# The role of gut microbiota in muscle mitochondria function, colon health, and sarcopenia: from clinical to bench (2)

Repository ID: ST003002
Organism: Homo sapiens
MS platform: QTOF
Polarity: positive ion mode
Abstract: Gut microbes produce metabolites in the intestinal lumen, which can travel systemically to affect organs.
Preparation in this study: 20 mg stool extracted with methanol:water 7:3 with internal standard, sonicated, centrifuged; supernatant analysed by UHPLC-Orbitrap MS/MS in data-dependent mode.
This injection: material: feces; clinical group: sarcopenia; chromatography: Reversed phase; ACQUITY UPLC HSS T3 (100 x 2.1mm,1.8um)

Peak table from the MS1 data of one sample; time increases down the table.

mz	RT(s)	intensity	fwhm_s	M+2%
197.080	171	3.1e2	4	-
146.060	171	3.1e2	4	-
247.108	172	1.3e3	4	-
183.110	172	7.9e2	4	-
225.111	172	7.8e2	10	-
300.143	172	6.4e2	3	-
171.101	172	3.9e2	9	-
322.127	172	3.8e2	3	-
91.015	172	3.4e2	8	-
272.937	172	2.4e2	6	-
276.180	172	4.4e2	2	-
302.207	172	4.0e2	7	-
210.113	172	2.6e2	2	-
114.092	173	9.7e2	3	-
199.089	173	5.4e2	7	-
447.221	173	5.2e2	6	-
311.110	173	4.6e2	2	-
193.170	173	3.3e2	2	-
285.129	173	3.1e2	4	-
240.121	173	9.6e2	3	-
291.145	173	9.5e2	4	-
218.139	173	8.0e2	2	-
200.128	173	6.5e2	2	-
313.161	173	3.2e2	4	-
159.992	173	3.1e2	8	-
174.964	173	2.5e2	4	-
224.128	174	4.3e2	2	-
155.070	174	4.1e2	3	-
425.238	174	3.8e2	3	-
364.270	174	2.8e2	2	-
291.174	175	4.4e2	3	-
177.948	175	3.3e2	14	-
254.139	175	3.2e2	3	-
272.090	175	6.3e2	2	-
237.073	175	3.6e2	2	-
104.071	176	1.3e3	3	-
238.130	176	7.8e2	2	-
331.165	176	7.6e2	4	-
281.100	176	7.4e2	6	-
202.107	176	6.0e2	2	-
285.124	176	4.7e2	4	-
398.192	176	5.5e2	2	-
201.070	176	4.8e2	3	-
394.149	176	3.4e2	2	-
53.019	176	3.0e2	9	-
263.139	177	7.7e2	7	-
224.092	177	7.5e2	4	-
376.181	177	3.4e2	5	-
231.171	177	4.8e2	2	-
70.065	177	3.5e2	21	-
305.149	177	3.2e2	5	-
331.223	178	3.9e2	3	-
269.138	178	6.7e2	6	-
158.979	178	4.6e2	2	-
239.088	178	3.3e2	6	-
184.098	178	3.3e2	3	-
98.963	178	3.1e2	8	-
350.170	178	2.7e2	3	-
155.108	178	2.4e2	4	-
225.074	179	6.3e2	3	-
139.075	179	5.2e2	4	-
167.070	179	3.8e2	2	-
174.112	179	3.6e2	5	-
111.080	179	2.9e2	14	-
104.993	179	2.4e2	5	-
237.110	179	6.4e2	22	-
138.067	179	6.1e2	2	-
313.163	179	5.5e2	3	-
193.170	179	5.3e2	5	-
217.155	179	4.4e2	6	-
295.123	179	3.6e2	6	-
69.995	179	3.3e2	4	-
245.186	180	5.3e2	3	-
326.170	180	1.5e3	3	-
273.181	180	1.2e3	3	-
224.128	180	7.2e2	3	-
235.095	180	5.2e2	6	-
86.097	180	4.6e2	7	-
238.108	180	4.5e2	2	-
237.073	180	4.2e2	3	-
293.099	180	3.2e2	2	-
100.077	180	2.8e2	5	-
209.038	181	1.4e3	3	-
269.146	181	1.1e3	2	-
99.044	181	9.1e2	8	-
371.196	181	7.5e2	3	-
512.318	181	6.7e2	4	-
183.102	181	6.0e2	9	-
321.094	181	8.1e2	2	-
109.064	181	5.8e2	45	-
111.044	181	5.3e2	7	-
191.116	181	5.0e2	2	-
433.202	181	4.6e2	2	-
93.070	181	4.3e2	19	-
113.986	182	6.2e2	3	-
113.096	182	4.8e2	3	-
107.086	182	3.4e2	6	-
273.124	182	3.4e2	2	-
239.131	182	3.1e2	3	-
123.081	182	3.1e2	6	-
